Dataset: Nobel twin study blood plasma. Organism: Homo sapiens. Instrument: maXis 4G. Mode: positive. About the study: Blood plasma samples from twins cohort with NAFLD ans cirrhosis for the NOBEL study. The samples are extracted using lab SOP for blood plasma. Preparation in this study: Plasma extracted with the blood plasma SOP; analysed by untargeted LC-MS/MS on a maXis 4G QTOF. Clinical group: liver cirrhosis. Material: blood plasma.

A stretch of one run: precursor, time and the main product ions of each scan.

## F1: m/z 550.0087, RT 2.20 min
526.9940, 100%
527.5032, 28%
507.4969, 21%
498.4998, 15%
115.9623, 14%
113.9646, 11%
518.5089, 11%
519.0065, 11%
386.4704, 10%
527.9791, 9%

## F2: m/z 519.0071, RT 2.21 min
507.4984, 100%
498.4984, 40%
489.4827, 26%
516.5066, 24%
510.0067, 23%
508.0071, 22%
511.0049, 17%
443.5178, 16%
165.9439, 16%
291.1978, 15%

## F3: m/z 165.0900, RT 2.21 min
165.0902, 100%
84.9620, 48%
125.9867, 47%
130.0299, 19%
147.0030, 18%
145.9308, 17%
133.0609, 16%
107.0858, 15%
107.0585, 12%
122.0239, 12%

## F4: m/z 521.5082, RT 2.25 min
507.4951, 100%
508.0000, 24%
498.4879, 22%
362.1451, 17%
497.7310, 17%
422.9524, 17%
95.0116, 16%
281.1932, 16%
480.4790, 16%
299.0617, 15%

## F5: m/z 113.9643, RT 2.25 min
113.9643, 100%
90.9472, 42%

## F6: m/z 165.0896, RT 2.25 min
165.0907, 100%
162.0066, 32%
125.9834, 30%
82.9432, 22%
137.1026, 20%
84.9575, 19%
122.0738, 15%
147.0187, 15%
132.9664, 14%
144.0018, 14%

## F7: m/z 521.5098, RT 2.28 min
507.4942, 100%
498.4902, 53%
498.9868, 21%
479.0197, 20%
451.4546, 19%
170.8552, 17%
396.1324, 17%
504.0865, 17%
495.0417, 16%
201.0628, 16%

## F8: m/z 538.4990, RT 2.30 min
507.4965, 100%
498.4984, 63%
498.9897, 45%
299.9283, 31%
519.0118, 30%
510.0061, 28%
526.9932, 28%
511.0118, 21%
229.9274, 20%
528.5009, 20%

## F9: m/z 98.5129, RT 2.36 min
96.0096, 100%
87.0045, 17%
96.0329, 5%

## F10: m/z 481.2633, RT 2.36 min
481.2588, 100%
284.8700, 31%
304.1611, 25%
479.2630, 24%
312.6759, 23%
395.0158, 22%
87.0434, 21%
447.8970, 21%
269.0714, 20%
104.0509, 19%

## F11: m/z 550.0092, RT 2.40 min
526.9982, 100%
133.9710, 56%
507.4950, 52%
527.4883, 36%
151.9847, 28%
470.9862, 24%
518.5060, 24%
310.9734, 24%
433.9477, 24%
498.4962, 24%

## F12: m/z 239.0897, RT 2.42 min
239.0913, 100%
144.9607, 20%
220.8042, 14%
175.0734, 13%
179.9550, 12%
180.1032, 12%
233.0244, 10%
166.0844, 9%
198.9568, 9%
220.0891, 7%

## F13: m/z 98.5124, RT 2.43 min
96.0111, 100%
87.0048, 83%
88.0242, 29%
82.9966, 28%
77.9204, 17%
80.9823, 13%
94.0269, 12%
79.0184, 12%
81.9961, 12%
97.0111, 9%

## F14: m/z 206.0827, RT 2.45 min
206.0843, 100%
160.0755, 59%
118.0677, 38%
188.0718, 35%
130.0669, 26%
146.0603, 18%
143.0732, 15%
189.0761, 14%
84.9603, 10%
170.0645, 9%

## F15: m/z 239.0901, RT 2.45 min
239.0900, 100%
165.0917, 18%
221.1440, 14%
142.9543, 14%
173.9955, 13%
167.0669, 13%
202.8121, 13%
147.1709, 12%
107.0532, 11%
227.9084, 10%

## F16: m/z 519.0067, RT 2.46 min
507.4997, 100%
498.4997, 66%
503.3078, 37%
480.4847, 18%
504.3138, 17%
299.9246, 15%
221.1392, 14%
211.0865, 12%
261.0241, 12%
341.2620, 12%

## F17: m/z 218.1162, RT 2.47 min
218.1191, 100%
145.0648, 17%
143.0134, 15%
184.9617, 9%
134.9903, 9%
124.0400, 9%
94.0292, 7%
88.9833, 7%
207.0007, 7%
138.0527, 6%

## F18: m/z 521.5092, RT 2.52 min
507.5032, 100%
498.4874, 47%
150.9676, 31%
480.4822, 23%
435.0581, 18%
413.1884, 17%
381.2288, 16%
481.8766, 16%
508.0055, 16%
498.9886, 15%

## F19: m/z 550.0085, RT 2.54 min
526.9962, 100%
507.4932, 90%
498.4961, 66%
527.4996, 51%
536.9964, 37%
115.9613, 25%
526.5067, 24%
440.8182, 20%
259.0550, 20%
548.2939, 19%

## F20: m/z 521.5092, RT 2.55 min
507.5031, 100%
519.2228, 30%
498.4953, 20%
379.0027, 19%
364.2082, 18%
215.0231, 16%
341.1300, 16%
199.0200, 16%
454.5119, 16%
273.0051, 15%

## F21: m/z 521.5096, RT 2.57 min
507.5009, 100%
498.4917, 95%
209.0798, 25%
507.9919, 21%
344.1869, 20%
451.4968, 19%
235.0958, 19%
411.0560, 19%
440.0958, 18%
312.1388, 17%

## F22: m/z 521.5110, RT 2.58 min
498.4918, 100%
507.4966, 86%
311.1313, 67%
209.0819, 45%
175.0778, 26%
510.0008, 26%
321.9305, 23%
508.0034, 23%
499.5111, 21%
498.9891, 21%

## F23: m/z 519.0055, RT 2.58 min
498.4965, 100%
507.4976, 56%
133.0650, 26%
342.0285, 25%
508.0111, 24%
185.0169, 19%
480.5010, 19%
234.9861, 17%
286.0334, 16%
511.9063, 16%

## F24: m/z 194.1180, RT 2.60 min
194.1201, 100%
135.0467, 21%
137.0969, 19%
170.9697, 15%
133.1050, 15%
149.0425, 10%
164.9823, 10%
188.9226, 10%
107.0501, 9%
119.0827, 9%

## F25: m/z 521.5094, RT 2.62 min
507.4972, 100%
498.4983, 41%
508.0071, 19%
209.0818, 18%
499.0046, 18%
311.1342, 15%
95.0100, 14%
197.0801, 12%
433.2194, 12%
225.0783, 12%

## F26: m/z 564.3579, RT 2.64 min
547.3356, 100%
564.3655, 89%
133.0837, 82%
239.1476, 67%
452.6741, 67%
177.1204, 64%
528.4943, 63%
300.9394, 60%
389.2158, 60%
315.9626, 59%

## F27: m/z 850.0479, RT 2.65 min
807.9984, 100%
850.0494, 16%
809.0001, 15%
676.0016, 8%
319.9385, 7%
635.9675, 5%
807.8927, 5%
227.9299, 4%
695.9754, 4%
212.9203, 4%

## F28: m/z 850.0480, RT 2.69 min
808.0025, 100%
850.0526, 22%
808.9971, 16%
675.9750, 10%
245.9391, 8%
319.9319, 8%
348.9934, 6%
308.7959, 4%
226.9198, 4%
269.9317, 4%

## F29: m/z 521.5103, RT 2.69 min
507.4957, 100%
498.4902, 41%
248.9167, 24%
483.5639, 14%
154.0108, 13%
368.4457, 13%
507.9944, 13%
86.0977, 12%
404.0047, 12%
498.5524, 12%

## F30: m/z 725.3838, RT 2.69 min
725.3798, 100%
385.1531, 22%
645.3749, 22%
129.0988, 21%
458.2445, 16%
306.1429, 15%
550.7897, 15%
407.2046, 15%
586.9512, 15%
228.0965, 14%

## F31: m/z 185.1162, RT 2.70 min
185.1154, 100%
84.9598, 27%
181.1274, 14%
133.0326, 13%
167.1033, 12%
143.9916, 11%
100.9976, 10%
127.0484, 10%
98.9567, 10%
136.0302, 10%

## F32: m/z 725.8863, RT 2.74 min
725.8860, 100%
481.2564, 79%
86.0999, 28%
402.2209, 27%
603.3057, 27%
518.2385, 26%
230.1197, 24%
544.7475, 24%
594.2891, 24%
645.3599, 24%

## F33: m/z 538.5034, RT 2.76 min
507.4989, 100%
320.9145, 52%
150.9662, 30%
86.0939, 25%
286.9180, 22%
489.4872, 22%
498.5029, 21%
244.1142, 20%
326.8848, 20%
454.9321, 20%

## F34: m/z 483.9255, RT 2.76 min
86.0962, 100%
132.1025, 86%
159.0931, 56%
195.0875, 27%
395.2138, 18%
110.0729, 15%
245.1835, 15%
167.0946, 11%
309.1894, 10%
424.7549, 10%

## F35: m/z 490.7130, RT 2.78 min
490.7117, 100%
110.0704, 8%
86.0976, 6%
296.1499, 5%
169.0775, 5%
159.0906, 5%
481.7099, 5%
334.1043, 5%
420.1580, 5%
484.1828, 4%

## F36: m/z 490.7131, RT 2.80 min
490.7105, 100%
110.0730, 26%
481.7057, 10%
130.0677, 9%
484.2150, 7%
167.9984, 6%
483.7136, 6%
319.1851, 6%
476.2326, 6%
349.0015, 6%

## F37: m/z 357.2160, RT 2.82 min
357.2174, 100%
250.1541, 100%
143.0943, 52%
216.1228, 47%
123.1131, 17%
250.0311, 17%
202.1032, 12%
283.1160, 12%
209.0709, 11%
296.1477, 10%

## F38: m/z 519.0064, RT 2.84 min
507.4950, 100%
132.1033, 47%
86.0985, 35%
498.4949, 33%
159.0953, 26%
319.9384, 24%
442.4826, 24%
516.9240, 23%
465.8046, 21%
421.1643, 20%

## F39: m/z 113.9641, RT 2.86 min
113.9646, 100%
90.9465, 7%
97.0640, 7%
83.0577, 4%

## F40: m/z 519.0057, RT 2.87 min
507.4989, 100%
498.4883, 93%
498.9983, 40%
475.8316, 26%
221.1451, 23%
145.0230, 21%
318.9812, 20%
342.9125, 20%
339.8368, 18%
387.9007, 18%

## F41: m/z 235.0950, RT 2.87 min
235.0971, 100%
99.9863, 15%
148.0068, 12%
197.0767, 12%
215.0537, 12%
183.0180, 12%
230.0380, 12%
203.9370, 12%
153.0039, 11%
181.0096, 10%

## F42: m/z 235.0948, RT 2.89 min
235.0975, 100%
190.0936, 17%
145.0066, 16%
119.0078, 15%
229.9960, 14%
138.9508, 14%
98.0714, 12%
165.0953, 12%
159.0790, 11%
135.9192, 10%

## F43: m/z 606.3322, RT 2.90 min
606.3311, 100%
159.0927, 13%
396.2121, 8%
86.0948, 8%
408.2592, 8%
407.2563, 8%
466.2429, 6%
390.2311, 6%
417.8735, 6%
226.1164, 5%

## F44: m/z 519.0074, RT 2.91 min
507.4937, 100%
498.4942, 78%
508.0002, 56%
499.0034, 32%
263.1307, 28%
422.0912, 25%
439.0217, 24%
507.5652, 23%
344.6875, 23%
154.0195, 22%

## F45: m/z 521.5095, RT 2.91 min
507.4969, 100%
498.4911, 63%
508.0038, 36%
252.9971, 30%
319.0406, 23%
416.8772, 23%
519.5178, 22%
508.5040, 21%
484.7681, 21%
499.6936, 20%

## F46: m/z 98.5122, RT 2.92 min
96.0103, 100%
87.0037, 91%
92.0041, 16%
82.9951, 14%
94.0311, 14%
80.9737, 13%
96.8557, 13%
77.9968, 4%

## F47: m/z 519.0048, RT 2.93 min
498.4892, 100%
516.5270, 29%
384.9396, 26%
125.0969, 24%
507.4937, 24%
507.9948, 23%
370.8640, 21%
480.4781, 19%
343.0040, 19%
474.6879, 17%

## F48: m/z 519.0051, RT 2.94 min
498.4945, 100%
507.9959, 29%
507.5057, 23%
247.9272, 22%
424.8271, 20%
285.1125, 19%
239.8889, 19%
440.9987, 17%
438.1839, 16%
198.9669, 15%

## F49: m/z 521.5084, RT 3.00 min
498.4948, 100%
507.4883, 71%
507.9962, 32%
418.0319, 23%
341.9416, 22%
210.8611, 20%
480.4838, 19%
229.1464, 18%
373.0554, 18%
428.7771, 18%

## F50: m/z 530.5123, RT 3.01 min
510.2878, 100%
412.3275, 48%
507.5007, 39%
428.0946, 33%
508.5151, 33%
355.1127, 31%
167.0622, 29%
485.0983, 25%
133.0656, 24%
509.4861, 23%

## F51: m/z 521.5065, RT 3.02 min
498.4950, 100%
507.4949, 78%
507.9958, 30%
498.9919, 27%
516.4930, 22%
480.4933, 14%
382.8636, 13%
442.4834, 13%
372.2851, 13%
498.6711, 12%

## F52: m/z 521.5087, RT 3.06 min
507.5001, 100%
498.4999, 40%
499.0005, 22%
151.1132, 18%
236.9169, 17%
508.0049, 16%
223.9002, 16%
289.0297, 15%
264.9287, 15%
510.5108, 15%

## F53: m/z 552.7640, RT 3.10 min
526.9926, 100%
86.0982, 78%
152.0835, 44%
527.5047, 43%
115.9579, 28%
498.4882, 24%
132.1017, 22%
507.4998, 18%
537.0045, 16%
531.0052, 16%

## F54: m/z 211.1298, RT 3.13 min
149.0611, 100%
105.0339, 45%
169.0391, 13%
146.0280, 10%
147.0553, 10%
126.9490, 9%
168.0687, 9%
167.1447, 8%
84.9624, 8%
171.0000, 8%

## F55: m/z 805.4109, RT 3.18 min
805.4092, 100%
456.1902, 23%
403.1643, 19%
316.1311, 18%
559.8062, 18%
255.2090, 17%
674.3188, 16%
490.2775, 16%
253.0826, 15%
202.1126, 13%

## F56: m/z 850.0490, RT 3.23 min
807.9986, 100%
809.0092, 23%
850.0583, 22%
543.9583, 10%
245.9345, 9%
227.9263, 7%
319.9369, 7%
299.9360, 6%
164.9581, 5%
675.9694, 5%

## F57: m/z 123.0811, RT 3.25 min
123.0810, 100%
79.0538, 23%

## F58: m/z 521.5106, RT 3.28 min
507.4939, 100%
498.4954, 71%
498.9894, 41%
346.1660, 18%
419.0339, 16%
205.0637, 16%
240.0446, 14%
432.4772, 13%
435.9640, 13%
499.1583, 13%

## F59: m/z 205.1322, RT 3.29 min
205.1325, 100%
147.0668, 13%
163.1099, 12%
145.0674, 12%
183.0156, 11%
178.1147, 10%
164.0834, 10%
145.1041, 9%
115.0402, 8%
83.9776, 7%

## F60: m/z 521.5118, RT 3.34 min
507.5008, 100%
498.4884, 46%
507.9927, 41%
271.2076, 24%
498.9969, 22%
452.5039, 18%
489.5092, 18%
204.9856, 17%
143.0884, 17%
289.2151, 16%

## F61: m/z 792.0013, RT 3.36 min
791.9958, 100%
243.1241, 69%
242.9260, 60%
172.1067, 56%
269.1195, 55%
442.7345, 55%
607.4623, 53%
420.8807, 51%
673.2447, 51%
748.2797, 51%

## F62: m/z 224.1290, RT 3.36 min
224.1312, 100%
149.0250, 24%
177.0540, 22%
194.0820, 12%
195.0938, 12%
177.9805, 8%
136.1142, 7%
137.0246, 7%
150.0895, 7%
153.0169, 7%

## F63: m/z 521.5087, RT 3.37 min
498.4951, 100%
507.4976, 81%
395.4792, 31%
498.9900, 27%
519.2261, 27%
519.2524, 25%
331.2253, 20%
335.0598, 20%
498.6648, 18%
321.9306, 17%

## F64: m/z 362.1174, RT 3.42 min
195.0187, 100%
149.0705, 90%
151.0981, 65%
97.0636, 57%
177.0915, 50%
214.0676, 50%
86.1235, 47%
311.1348, 47%
184.1380, 45%
188.0765, 43%

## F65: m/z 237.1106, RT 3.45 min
237.1133, 100%
215.9921, 13%
177.0912, 13%
131.0026, 12%
217.0586, 12%
130.9862, 9%
155.9767, 9%
179.0390, 9%
145.0491, 9%
209.1037, 9%

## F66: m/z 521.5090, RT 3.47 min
507.4991, 100%
498.4931, 66%
508.0060, 35%
499.3437, 17%
308.9505, 15%
323.1369, 14%
461.0067, 14%
109.0683, 13%
167.9435, 13%
167.0676, 13%

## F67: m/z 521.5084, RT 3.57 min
507.4957, 100%
498.4964, 53%
498.9936, 33%
516.4983, 28%
508.0448, 19%
214.9600, 17%
261.1514, 16%
188.9808, 16%
440.0296, 16%
253.1506, 14%

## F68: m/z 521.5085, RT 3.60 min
507.4971, 100%
498.4942, 78%
347.2217, 28%
507.9965, 26%
498.9942, 23%
329.2181, 22%
281.1887, 16%
281.0580, 16%
345.9541, 16%
453.9611, 16%

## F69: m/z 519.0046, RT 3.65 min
507.4943, 100%
498.4923, 37%
386.6510, 13%
201.0907, 13%
499.0075, 11%
176.9733, 11%
456.0227, 11%
474.9373, 11%
265.1907, 10%
229.9258, 10%

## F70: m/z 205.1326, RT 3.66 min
205.1318, 100%
163.1137, 33%
131.0627, 14%
175.0037, 14%
181.1258, 13%
186.9667, 13%
163.0648, 13%
187.1415, 13%
130.9974, 11%
149.0960, 11%

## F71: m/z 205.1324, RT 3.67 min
205.1325, 100%
163.1146, 41%
99.0763, 17%
192.0758, 16%
77.0095, 13%
157.0029, 12%
157.9959, 12%
180.9947, 11%
86.0609, 10%
193.9864, 6%

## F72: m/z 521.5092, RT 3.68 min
498.4954, 100%
507.5013, 86%
295.2082, 44%
301.2065, 31%
516.5031, 27%
159.1159, 25%
95.0120, 21%
271.1715, 21%
364.9763, 21%
442.4937, 21%

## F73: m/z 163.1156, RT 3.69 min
163.1153, 100%
160.0724, 32%
127.0958, 22%
143.9602, 20%
152.0618, 18%
139.9824, 17%
145.1080, 16%
153.0015, 14%
117.0534, 13%
112.0387, 13%

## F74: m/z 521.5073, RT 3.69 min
507.4977, 100%
498.4995, 63%
507.9959, 32%
451.4975, 23%
499.0045, 21%
319.2292, 19%
313.2186, 19%
229.9359, 16%
516.5347, 16%
310.8881, 15%

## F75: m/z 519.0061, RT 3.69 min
498.4959, 100%
507.5017, 54%
508.0022, 19%
382.0517, 16%
442.4839, 16%
451.4870, 16%
379.0608, 15%
509.0857, 15%
167.0747, 15%
517.3088, 15%

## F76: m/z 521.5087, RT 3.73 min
498.4914, 100%
507.4982, 63%
516.5284, 23%
499.0068, 22%
347.1487, 17%
409.2100, 16%
453.9505, 16%
123.1185, 15%
285.0345, 14%
454.8595, 13%

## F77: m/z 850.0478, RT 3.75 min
808.0020, 100%
808.9965, 14%
850.0402, 11%
675.9768, 10%
248.9295, 8%
695.9962, 7%
175.9894, 6%
216.9540, 6%
228.9083, 6%
563.9736, 5%

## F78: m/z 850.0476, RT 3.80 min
808.0021, 100%
809.0065, 18%
850.0461, 11%
675.9766, 9%
155.9814, 7%
319.9361, 6%
299.9329, 6%
543.9666, 5%
164.9593, 5%
227.9298, 4%

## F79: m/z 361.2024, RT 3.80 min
361.2009, 100%
149.0959, 18%
194.9387, 18%
130.0663, 17%
86.0983, 17%
296.0343, 17%
344.2330, 17%
251.0917, 16%
287.1941, 16%
97.9966, 15%

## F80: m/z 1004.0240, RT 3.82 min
943.9960, 100%
944.9907, 17%
619.9515, 12%
824.5469, 12%
991.7078, 10%
302.9354, 10%
84.0819, 10%
294.1055, 9%
920.4857, 9%
943.0690, 9%

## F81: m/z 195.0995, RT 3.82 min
195.0995, 100%
126.0064, 20%
132.9379, 19%
135.0817, 17%
171.0143, 17%
154.9277, 15%
163.0430, 15%
111.0400, 14%
158.0237, 14%
83.0132, 14%

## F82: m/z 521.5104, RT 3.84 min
507.4962, 100%
498.4923, 85%
508.0022, 56%
516.5136, 33%
380.9299, 22%
213.0430, 19%
361.0225, 19%
144.9944, 17%
510.4123, 16%
259.0959, 15%

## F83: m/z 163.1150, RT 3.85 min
163.1171, 100%
127.0933, 45%
145.0676, 27%
149.0674, 24%
152.0790, 16%
75.0230, 16%
140.0567, 15%
109.0235, 14%
114.9583, 14%
83.0847, 14%

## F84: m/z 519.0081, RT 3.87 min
507.4970, 100%
498.4914, 51%
395.4874, 30%
346.2036, 27%
508.0027, 26%
433.5056, 21%
229.0171, 19%
404.4816, 19%
480.2755, 18%
120.9560, 18%

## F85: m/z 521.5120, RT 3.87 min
507.4971, 100%
498.4964, 42%
508.0129, 32%
498.9847, 27%
516.5062, 25%
203.0466, 16%
503.0665, 15%
230.8999, 13%
299.1508, 13%
462.9852, 13%

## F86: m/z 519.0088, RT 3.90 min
498.4889, 100%
507.4978, 100%
451.4940, 39%
498.9881, 35%
232.0537, 26%
510.0028, 24%
482.2499, 23%
165.9470, 21%
507.4494, 20%
161.9446, 19%

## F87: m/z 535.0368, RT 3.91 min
535.0339, 100%
302.9896, 72%
348.9771, 26%
188.0725, 21%
183.9539, 14%
189.0757, 9%
303.9929, 9%
301.9797, 8%
319.9894, 7%
533.0468, 7%

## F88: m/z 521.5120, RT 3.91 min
507.5007, 100%
498.4936, 42%
498.9927, 27%
252.0602, 26%
508.0075, 24%
451.4881, 22%
245.0161, 20%
442.4791, 18%
281.0688, 17%
405.0513, 15%

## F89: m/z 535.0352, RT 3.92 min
535.0351, 100%
348.9780, 44%
188.0742, 43%
302.9873, 42%
183.9487, 20%
533.0436, 12%
258.9601, 11%
293.9590, 11%
346.9756, 11%
292.9621, 9%

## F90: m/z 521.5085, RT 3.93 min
507.4982, 100%
498.4796, 45%
508.0085, 34%
188.1043, 15%
507.4501, 14%
358.0048, 14%
386.9700, 13%
278.8211, 12%
499.0342, 12%
504.9647, 12%

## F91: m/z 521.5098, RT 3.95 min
507.4969, 100%
507.9987, 39%
498.5009, 32%
86.0922, 27%
438.0091, 21%
207.0701, 20%
351.0696, 20%
449.4979, 20%
433.9869, 19%
249.1149, 18%

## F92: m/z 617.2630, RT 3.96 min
480.2118, 100%
540.0107, 69%
617.2643, 44%
229.9232, 34%
477.9932, 31%
245.9369, 31%
228.9128, 29%
413.9697, 25%
479.1973, 24%
482.2176, 20%

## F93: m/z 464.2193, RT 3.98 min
464.2158, 100%
297.1241, 24%
316.1427, 8%
210.1109, 5%
430.3004, 5%
376.1630, 5%
344.1852, 5%
404.2020, 5%
299.1324, 5%
285.1257, 4%

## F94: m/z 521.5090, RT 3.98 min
507.5008, 100%
498.5010, 38%
350.2402, 25%
319.0683, 17%
385.0512, 17%
387.0504, 16%
241.9429, 16%
342.9842, 16%
433.0644, 14%
482.5787, 14%

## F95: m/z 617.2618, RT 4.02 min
478.2020, 100%
481.2141, 94%
480.2124, 88%
617.2531, 80%
287.9468, 67%
270.1124, 51%
245.9354, 50%
351.9639, 47%
331.9556, 46%
489.2057, 45%

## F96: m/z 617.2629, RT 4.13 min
245.9378, 100%
393.9704, 97%
351.9624, 92%
331.9573, 91%
540.0165, 87%
243.9457, 80%
478.1933, 77%
475.9937, 69%
617.2632, 64%
376.1787, 62%

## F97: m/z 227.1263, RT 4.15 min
227.1266, 100%
125.9840, 15%
155.0900, 10%
143.9959, 9%
142.9606, 9%
213.0579, 8%
169.0821, 8%
132.0881, 7%
140.9662, 7%
193.0350, 7%

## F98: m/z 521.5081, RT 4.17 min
507.5063, 100%
498.9995, 35%
498.5061, 28%
519.0216, 25%
508.0012, 24%
380.7667, 23%
358.2053, 21%
319.9596, 20%
199.1480, 20%
243.1356, 19%

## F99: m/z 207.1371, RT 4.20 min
207.1380, 100%
172.0043, 6%
188.0704, 6%
166.1169, 5%
122.0180, 5%
80.9482, 5%
128.0309, 5%
149.0710, 5%
165.0406, 5%
183.1236, 5%

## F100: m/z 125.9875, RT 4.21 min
84.9590, 100%
120.9841, 9%
120.0275, 9%
102.9643, 9%
117.0743, 4%

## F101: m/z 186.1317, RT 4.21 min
163.1160, 100%
181.1259, 20%
127.0963, 14%
164.1174, 13%
186.1310, 11%
123.1046, 10%
145.1086, 9%
165.1070, 9%
128.0809, 8%
83.0843, 7%

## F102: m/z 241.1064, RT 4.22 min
241.1040, 100%
225.1596, 19%
202.8685, 11%
215.0215, 9%
141.9572, 9%
138.9866, 9%
121.0958, 8%
89.0552, 8%
179.1409, 8%
156.8929, 7%

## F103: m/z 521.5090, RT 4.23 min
498.4886, 100%
507.5065, 73%
168.9793, 25%
176.0101, 23%
165.9408, 23%
291.1569, 23%
391.9814, 22%
452.9276, 22%
509.9769, 20%
509.9238, 19%

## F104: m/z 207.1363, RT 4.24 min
207.1382, 100%
189.0594, 36%
149.9400, 14%
103.9742, 14%
131.0004, 13%
190.0965, 12%
204.0183, 11%
149.0936, 11%
184.9930, 11%
191.0687, 11%

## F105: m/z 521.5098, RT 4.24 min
507.4986, 100%
498.4952, 37%
451.4962, 17%
360.2040, 10%
474.9043, 9%
349.6515, 9%
434.1261, 9%
491.4891, 9%
332.1977, 8%
184.1159, 8%

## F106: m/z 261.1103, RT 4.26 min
261.1110, 100%
203.0776, 11%
175.1226, 10%
225.0583, 10%
79.0555, 9%
145.0650, 9%
179.1094, 9%
96.9965, 8%
151.1136, 8%
159.9706, 8%

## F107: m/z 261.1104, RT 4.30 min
261.1111, 100%
145.0667, 34%
187.0621, 15%
95.0895, 13%
146.0679, 13%
179.0027, 13%
235.0213, 13%
140.0292, 13%
184.0621, 12%
257.0160, 12%

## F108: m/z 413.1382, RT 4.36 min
142.9394, 100%
413.1339, 19%
213.1618, 10%
389.1746, 8%
254.2017, 7%
143.0909, 7%
253.1957, 6%
271.2136, 6%
145.1016, 6%
352.1721, 5%

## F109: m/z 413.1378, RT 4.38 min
142.9384, 100%
413.1377, 16%
185.1343, 6%
254.1977, 5%
255.1788, 5%
315.0402, 5%
253.2023, 5%
271.2037, 5%
411.2332, 5%
330.1855, 4%

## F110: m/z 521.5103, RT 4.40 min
507.4933, 100%
498.4952, 48%
347.1653, 39%
128.0518, 18%
342.9466, 16%
508.0037, 16%
194.0591, 15%
509.4966, 14%
308.7720, 14%
146.8951, 13%

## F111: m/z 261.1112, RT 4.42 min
261.1103, 100%
173.0122, 10%
243.2291, 10%
149.0120, 8%
158.9722, 8%
159.0838, 8%
112.9890, 7%
151.0813, 7%
117.9334, 7%
122.0991, 7%

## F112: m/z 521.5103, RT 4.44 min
507.4956, 100%
498.5001, 61%
389.9337, 17%
442.9725, 15%
329.2429, 13%
390.9496, 13%
501.1877, 13%
371.7391, 12%
301.1956, 12%
507.9975, 12%

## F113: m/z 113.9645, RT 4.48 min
113.9642, 100%
90.9495, 10%

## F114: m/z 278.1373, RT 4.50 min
278.1380, 100%
146.0742, 10%
272.9916, 10%
85.0651, 10%
190.1072, 10%
175.0240, 9%
195.1389, 9%
85.0299, 9%
243.2169, 9%
244.0223, 9%

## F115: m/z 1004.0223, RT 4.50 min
943.9919, 100%
292.1035, 15%
396.2265, 14%
501.0281, 14%
528.5279, 14%
510.7267, 14%
621.9767, 14%
423.0109, 13%
135.0886, 12%
185.1585, 12%

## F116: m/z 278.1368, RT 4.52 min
278.1383, 100%
135.1198, 13%
160.9993, 13%
199.0659, 12%
232.0628, 12%
253.0507, 11%
219.1021, 10%
95.0819, 10%
109.0651, 10%
264.0093, 10%

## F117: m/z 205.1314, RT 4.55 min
205.1299, 100%
178.1288, 24%
147.0434, 19%
121.0372, 18%
182.9835, 18%
111.1136, 16%
184.0010, 14%
188.0741, 13%
183.0213, 12%
201.9180, 12%

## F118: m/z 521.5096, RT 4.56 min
507.4970, 100%
498.4958, 56%
176.1175, 16%
298.9064, 15%
109.1064, 15%
329.1599, 15%
441.1532, 15%
161.0600, 15%
393.1120, 15%
404.9783, 15%
